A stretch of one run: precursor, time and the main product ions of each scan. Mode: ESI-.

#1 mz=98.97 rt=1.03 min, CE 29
peakList = [(54.70, 4), (98.73, 100)]

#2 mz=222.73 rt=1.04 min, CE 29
peakList = [(160.89, 10), (162.93, 5), (178.09, 19), (178.69, 100), (180.98, 8), (204.93, 5), (208.83, 6), (210.03, 3), (222.96, 11)]

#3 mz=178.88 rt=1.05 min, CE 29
peakList = [(88.83, 5), (118.77, 4), (134.82, 100), (142.89, 7), (160.86, 14)]

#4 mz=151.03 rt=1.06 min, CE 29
peakList = [(88.92, 1), (99.92, 3), (118.86, 1), (121.88, 1), (130.92, 1), (132.96, 1), (150.79, 100)]

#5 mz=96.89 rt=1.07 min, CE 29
peakList = [(52.81, 3), (96.67, 100)]

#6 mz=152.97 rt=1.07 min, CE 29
peakList = [(50.73, 26), (51.81, 51), (99.88, 10), (100.79, 10), (101.69, 1), (108.11, 1), (132.86, 3), (133.95, 2), (152.88, 100)]

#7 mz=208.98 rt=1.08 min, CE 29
peakList = [(190.95, 100), (208.99, 80)]

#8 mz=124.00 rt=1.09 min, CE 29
peakList = [(61.72, 100), (79.60, 85), (104.94, 3), (123.80, 11)]

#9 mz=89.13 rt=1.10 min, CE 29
peakList = [(76.03, 100)]

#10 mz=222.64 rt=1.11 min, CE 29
peakList = [(161.04, 5), (163.11, 2), (178.14, 15), (178.91, 100), (199.77, 3), (200.76, 3), (204.92, 10), (208.91, 6), (209.87, 3), (222.91, 14)]

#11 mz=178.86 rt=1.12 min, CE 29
peakList = [(88.77, 4), (118.77, 4), (134.70, 100), (142.88, 8), (160.92, 13)]

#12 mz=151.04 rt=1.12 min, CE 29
peakList = [(88.77, 2), (98.84, 4), (99.84, 13), (106.93, 1), (109.12, 1), (118.29, 2), (118.92, 3), (121.90, 7), (122.84, 1), (130.90, 4), (131.81, 2), (132.83, 8), (133.94, 1), (135.95, 7), (150.83, 100)]

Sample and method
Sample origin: Nicotiana tabacum
Strain: White Burley
Material: leaf
Method: LC-MS negative ion mode, Thermo LTQ
Project: M-CMV infected Nicotiana tabacum
